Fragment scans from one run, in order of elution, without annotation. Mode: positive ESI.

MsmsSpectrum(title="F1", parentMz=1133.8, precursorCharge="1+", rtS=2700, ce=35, mz_values=np.array([665.4, 1043.4, 1101.5, 1102.5]), intensity_values=np.array([29, 22, 1000, 397]))

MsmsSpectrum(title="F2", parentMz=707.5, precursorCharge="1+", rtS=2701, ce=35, mz_values=np.array([317.3, 577.7, 595.5, 596.6]), intensity_values=np.array([26, 29, 1000, 230]))

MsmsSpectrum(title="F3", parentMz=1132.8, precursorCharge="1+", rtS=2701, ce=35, mz_values=np.array([1043.5, 1101.4, 1102.6]), intensity_values=np.array([45, 1000, 26]))

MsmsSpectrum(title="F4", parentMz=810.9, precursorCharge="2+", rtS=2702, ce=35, mz_values=np.array([308.2, 456.2, 626.5, 666.1, 667.2, 671.6, 679.3, 679.9, 680.5, 681.5, 722.3, 722.9, 723.7, 727.7, 728.5, 736.6, 737.5, 788.1, 788.9, 793.2, 793.9, 994.5, 995.6, 1065.4, 1066.5, 1164.7, 1165.6, 1166.6, 1221.6, 1222.7, 1223.7]), intensity_values=np.array([20, 29, 24, 176, 29, 34, 30, 347, 335, 24, 78, 86, 36, 52, 37, 1000, 248, 163, 34, 76, 23, 52, 26, 63, 54, 167, 147, 56, 74, 73, 31]))

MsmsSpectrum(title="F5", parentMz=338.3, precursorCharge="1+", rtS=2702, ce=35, mz_values=np.array([109.1, 111.1, 121.1, 123.2, 125.2, 128.2, 135.3, 137.1, 139.1, 149.3, 163.2, 170.2, 177.2, 181.2, 184.3, 191.2, 195.4, 198.4, 205.3, 212.3, 219.4, 226.3, 233.3, 240.3, 247.2, 254.3, 268.4, 282.5, 303.4, 304.4, 321.3, 322.4]), intensity_values=np.array([39, 35, 36, 37, 34, 28, 54, 29, 26, 85, 56, 34, 39, 26, 75, 58, 31, 51, 35, 52, 35, 70, 36, 55, 24, 73, 95, 73, 746, 229, 1000, 241]))

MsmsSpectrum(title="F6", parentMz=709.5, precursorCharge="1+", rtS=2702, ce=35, mz_values=np.array([317.3, 559.5, 595.5, 596.6, 597.5, 598.6, 613.7, 691.5]), intensity_values=np.array([34, 28, 880, 735, 1000, 257, 37, 26]))

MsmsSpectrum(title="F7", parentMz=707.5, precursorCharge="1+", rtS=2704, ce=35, mz_values=np.array([521.5, 577.3, 595.5, 596.6]), intensity_values=np.array([20, 48, 1000, 229]))

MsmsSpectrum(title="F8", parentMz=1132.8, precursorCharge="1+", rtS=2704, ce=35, mz_values=np.array([665.4, 1043.5, 1083.6, 1101.5]), intensity_values=np.array([44, 38, 25, 1000]))

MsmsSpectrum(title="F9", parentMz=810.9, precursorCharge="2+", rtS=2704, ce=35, mz_values=np.array([308.3, 396.2, 421.4, 439.2, 456.3, 509.5, 555.4, 626.2, 657.9, 666.1, 667.2, 671.7, 680.0, 681.1, 682.3, 722.6, 723.5, 727.5, 728.1, 729.2, 736.4, 737.0, 738.1, 787.9, 788.6, 793.2, 794.1, 994.6, 1065.5, 1066.5, 1067.6, 1164.6, 1165.6, 1166.7, 1221.6, 1222.7]), intensity_values=np.array([59, 33, 25, 29, 28, 22, 26, 31, 38, 302, 37, 24, 1000, 220, 37, 235, 56, 25, 70, 30, 986, 979, 69, 148, 115, 73, 66, 125, 128, 75, 26, 345, 205, 32, 81, 134]))

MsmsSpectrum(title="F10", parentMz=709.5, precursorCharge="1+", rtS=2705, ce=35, mz_values=np.array([317.3, 337.4, 595.6, 596.7, 597.6, 598.4, 613.4, 689.5]), intensity_values=np.array([78, 21, 1000, 953, 950, 277, 29, 34]))

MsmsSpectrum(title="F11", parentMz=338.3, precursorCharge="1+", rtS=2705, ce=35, mz_values=np.array([109.1, 111.0, 114.2, 121.1, 123.1, 135.2, 137.2, 139.2, 142.1, 149.2, 151.2, 153.1, 156.2, 163.2, 170.3, 177.3, 184.2, 191.3, 195.3, 198.3, 205.2, 212.4, 219.4, 226.4, 233.3, 237.3, 240.3, 254.3, 268.4, 282.3, 303.3, 304.4, 321.4, 322.3]), intensity_values=np.array([43, 47, 26, 27, 23, 51, 27, 27, 32, 81, 23, 32, 36, 51, 48, 48, 30, 35, 24, 51, 35, 50, 35, 53, 35, 22, 75, 63, 59, 59, 649, 166, 1000, 200]))

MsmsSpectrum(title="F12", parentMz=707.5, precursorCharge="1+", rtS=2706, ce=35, mz_values=np.array([317.3, 577.7, 595.5, 596.5, 689.5]), intensity_values=np.array([45, 23, 1000, 231, 22]))

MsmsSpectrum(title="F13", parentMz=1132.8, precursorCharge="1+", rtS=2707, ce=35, mz_values=np.array([665.4, 1043.5, 1083.6, 1101.4, 1102.6]), intensity_values=np.array([33, 30, 27, 1000, 53]))

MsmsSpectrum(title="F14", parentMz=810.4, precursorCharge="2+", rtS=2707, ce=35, mz_values=np.array([308.2, 555.4, 666.1, 667.1, 671.2, 680.1, 681.1, 722.6, 723.6, 727.7, 728.6, 736.6, 737.6, 780.2, 787.9, 788.5, 789.4, 793.1, 794.0, 794.6, 994.5, 995.6, 1065.6, 1066.5, 1164.6, 1165.6, 1166.6, 1221.6, 1222.7, 1358.9]), intensity_values=np.array([29, 22, 196, 68, 20, 700, 142, 147, 56, 101, 22, 1000, 227, 20, 92, 73, 27, 105, 22, 29, 44, 22, 121, 50, 214, 132, 47, 137, 60, 23]))

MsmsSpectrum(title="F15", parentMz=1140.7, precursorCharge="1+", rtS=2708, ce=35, mz_values=np.array([914.5, 1010.7, 1011.6, 1053.7, 1054.8, 1081.1, 1081.7, 1082.7, 1083.7, 1084.6, 1111.8, 1121.7, 1122.6, 1123.7, 1124.6]), intensity_values=np.array([23, 46, 29, 32, 30, 87, 1000, 586, 220, 71, 58, 349, 208, 89, 36]))

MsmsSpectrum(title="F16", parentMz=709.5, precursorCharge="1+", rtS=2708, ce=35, mz_values=np.array([317.4, 453.4, 501.4, 577.5, 595.5, 596.6, 597.6, 598.7, 613.6, 691.2]), intensity_values=np.array([59, 22, 21, 33, 788, 709, 1000, 164, 24, 33]))

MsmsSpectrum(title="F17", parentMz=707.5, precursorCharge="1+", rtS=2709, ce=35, mz_values=np.array([317.4, 595.5, 596.5, 689.3]), intensity_values=np.array([42, 1000, 199, 34]))

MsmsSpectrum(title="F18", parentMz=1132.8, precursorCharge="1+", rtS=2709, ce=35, mz_values=np.array([665.3, 1043.5, 1101.4, 1102.4]), intensity_values=np.array([41, 44, 1000, 54]))

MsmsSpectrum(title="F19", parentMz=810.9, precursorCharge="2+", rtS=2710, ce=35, mz_values=np.array([308.3, 421.3, 439.2, 456.2, 538.3, 555.4, 665.9, 666.7, 671.1, 680.1, 681.0, 682.3, 722.4, 723.2, 727.9, 728.9, 736.4, 737.1, 738.2, 787.9, 788.5, 789.2, 792.9, 793.7, 794.5, 994.6, 995.6, 1065.6, 1066.5, 1067.6, 1164.6, 1165.6, 1166.6, 1221.6, 1222.7, 1223.6]), intensity_values=np.array([57, 32, 29, 37, 29, 54, 234, 129, 36, 784, 302, 35, 165, 143, 94, 21, 1000, 918, 68, 90, 153, 65, 36, 39, 63, 41, 33, 186, 82, 37, 322, 177, 76, 164, 104, 44]))

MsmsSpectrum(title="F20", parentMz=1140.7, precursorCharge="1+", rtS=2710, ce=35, mz_values=np.array([1010.6, 1011.6, 1053.6, 1054.7, 1081.6, 1082.7, 1083.7, 1084.6, 1111.8, 1121.7, 1122.7, 1123.6]), intensity_values=np.array([43, 36, 30, 29, 1000, 509, 208, 65, 30, 329, 202, 109]))

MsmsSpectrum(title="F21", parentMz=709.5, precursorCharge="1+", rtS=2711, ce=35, mz_values=np.array([317.4, 457.5, 595.5, 596.5, 597.5, 598.6]), intensity_values=np.array([20, 22, 769, 565, 1000, 210]))

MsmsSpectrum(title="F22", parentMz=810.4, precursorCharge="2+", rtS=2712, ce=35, mz_values=np.array([308.3, 421.4, 439.2, 657.5, 665.8, 666.7, 671.6, 679.9, 680.5, 681.6, 722.4, 723.1, 724.1, 727.6, 728.8, 736.4, 737.1, 738.3, 788.2, 789.1, 792.4, 793.3, 994.6, 995.6, 1037.5, 1065.6, 1066.7, 1067.6, 1136.7, 1164.6, 1165.7, 1166.7, 1181.7, 1221.6, 1222.7, 1358.6]), intensity_values=np.array([48, 38, 30, 47, 157, 220, 58, 611, 562, 65, 143, 200, 25, 149, 53, 940, 1000, 80, 283, 72, 53, 104, 49, 31, 25, 129, 67, 30, 24, 333, 222, 75, 24, 124, 101, 30]))

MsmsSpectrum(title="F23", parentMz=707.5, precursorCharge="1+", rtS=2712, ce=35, mz_values=np.array([317.4, 521.6, 577.5, 595.5, 596.6]), intensity_values=np.array([49, 21, 36, 1000, 275]))

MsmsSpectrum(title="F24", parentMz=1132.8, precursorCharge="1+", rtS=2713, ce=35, mz_values=np.array([665.4, 892.5, 1043.4, 1101.4, 1102.4]), intensity_values=np.array([42, 20, 42, 1000, 53]))

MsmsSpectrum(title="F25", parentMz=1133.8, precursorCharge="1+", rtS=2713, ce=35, mz_values=np.array([1101.4, 1102.5]), intensity_values=np.array([1000, 415]))

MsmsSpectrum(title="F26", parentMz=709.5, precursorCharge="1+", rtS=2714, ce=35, mz_values=np.array([316.8, 521.5, 577.6, 595.6, 596.5, 597.6, 598.6, 613.6, 691.4]), intensity_values=np.array([24, 25, 29, 957, 727, 1000, 182, 24, 39]))

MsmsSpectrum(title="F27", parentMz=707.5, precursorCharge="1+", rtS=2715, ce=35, mz_values=np.array([317.3, 559.7, 577.7, 595.5, 596.6]), intensity_values=np.array([27, 23, 23, 1000, 162]))

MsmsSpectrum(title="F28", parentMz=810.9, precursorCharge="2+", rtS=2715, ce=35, mz_values=np.array([407.3, 456.3, 609.5, 626.5, 666.2, 667.1, 671.0, 672.0, 680.0, 681.0, 722.6, 727.6, 728.8, 736.6, 737.6, 738.6, 788.2, 789.1, 792.8, 793.7, 994.6, 995.6, 1065.5, 1066.5, 1164.6, 1165.5, 1166.6, 1221.6, 1222.6]), intensity_values=np.array([24, 33, 20, 21, 161, 32, 35, 22, 643, 156, 267, 47, 25, 1000, 216, 23, 224, 50, 52, 63, 63, 23, 125, 85, 212, 132, 52, 79, 66]))

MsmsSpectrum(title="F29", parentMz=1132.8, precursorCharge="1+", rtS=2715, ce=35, mz_values=np.array([1043.5, 1101.5, 1102.5]), intensity_values=np.array([23, 1000, 30]))

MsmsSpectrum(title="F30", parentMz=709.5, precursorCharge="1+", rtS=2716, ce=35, mz_values=np.array([317.3, 318.6, 522.0, 540.6, 577.6, 578.7, 584.6, 595.5, 596.6, 597.5, 598.6, 613.6, 689.7]), intensity_values=np.array([27, 26, 22, 21, 28, 43, 21, 899, 905, 1000, 255, 34, 35]))

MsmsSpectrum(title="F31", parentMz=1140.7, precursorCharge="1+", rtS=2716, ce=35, mz_values=np.array([914.8, 1010.7, 1011.6, 1012.7, 1053.8, 1054.7, 1081.6, 1082.7, 1083.7, 1084.7, 1111.7, 1121.7, 1122.7, 1123.7]), intensity_values=np.array([32, 48, 31, 22, 31, 22, 1000, 476, 208, 71, 21, 375, 200, 70]))

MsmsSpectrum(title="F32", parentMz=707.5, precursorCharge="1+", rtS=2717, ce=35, mz_values=np.array([317.4, 335.3, 521.5, 539.4, 595.5, 596.6, 689.4]), intensity_values=np.array([43, 21, 25, 21, 1000, 219, 24]))

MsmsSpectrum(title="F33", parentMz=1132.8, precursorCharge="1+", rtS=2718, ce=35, mz_values=np.array([665.2, 1043.3, 1101.5, 1102.4]), intensity_values=np.array([26, 46, 1000, 49]))

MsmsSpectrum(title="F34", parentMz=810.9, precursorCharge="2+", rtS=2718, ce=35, mz_values=np.array([308.3, 666.2, 667.2, 680.1, 681.2, 722.7, 727.3, 728.2, 736.6, 737.6, 787.9, 788.7, 793.2, 794.2, 795.3, 994.6, 1065.5, 1066.7, 1164.6, 1165.6, 1166.6, 1221.7, 1222.7]), intensity_values=np.array([23, 213, 38, 656, 108, 145, 26, 56, 1000, 173, 69, 94, 77, 42, 27, 53, 66, 47, 179, 122, 58, 95, 64]))

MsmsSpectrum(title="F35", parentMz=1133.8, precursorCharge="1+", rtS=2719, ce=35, mz_values=np.array([1043.4, 1044.5, 1101.5, 1102.5]), intensity_values=np.array([27, 33, 1000, 497]))

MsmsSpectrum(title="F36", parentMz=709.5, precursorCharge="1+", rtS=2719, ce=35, mz_values=np.array([317.3, 337.4, 473.4, 521.0, 539.5, 577.5, 595.5, 596.5, 597.6, 598.5]), intensity_values=np.array([64, 22, 24, 25, 22, 41, 930, 780, 1000, 262]))

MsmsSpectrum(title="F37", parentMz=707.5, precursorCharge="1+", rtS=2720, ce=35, mz_values=np.array([317.3, 577.7, 595.5, 596.6]), intensity_values=np.array([24, 24, 1000, 173]))

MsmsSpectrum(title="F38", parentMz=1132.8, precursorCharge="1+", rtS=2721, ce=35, mz_values=np.array([665.3, 1043.4, 1083.7, 1101.4, 1102.5]), intensity_values=np.array([31, 29, 28, 1000, 55]))

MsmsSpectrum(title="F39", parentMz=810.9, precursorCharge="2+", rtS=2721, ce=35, mz_values=np.array([308.3, 396.3, 456.4, 538.4, 555.4, 657.8, 666.1, 667.3, 671.5, 672.6, 679.8, 680.5, 681.2, 722.7, 723.6, 727.6, 736.3, 737.1, 738.1, 788.1, 789.2, 792.8, 793.8, 794.8, 994.5, 995.5, 1065.6, 1066.5, 1067.7, 1164.6, 1165.7, 1166.6, 1221.6, 1222.6, 1223.7, 1359.6]), intensity_values=np.array([73, 27, 42, 35, 25, 42, 351, 45, 31, 27, 643, 455, 139, 287, 70, 68, 1000, 980, 106, 300, 76, 63, 80, 30, 75, 57, 115, 68, 36, 324, 224, 63, 115, 136, 29, 24]))

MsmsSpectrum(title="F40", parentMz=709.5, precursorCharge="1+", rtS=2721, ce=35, mz_values=np.array([317.4, 579.7, 595.5, 596.5, 597.5, 598.5, 613.5]), intensity_values=np.array([50, 30, 812, 668, 1000, 187, 24]))

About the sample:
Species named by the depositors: Glycine max
Instrument: LTQ-FT (Thermo Fisher Scientific)
Run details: cultivar: Kamogawashichiri; tissue: green seed; organism: Glycine max
Project: Comparison of seed metabolites among soybean varieties
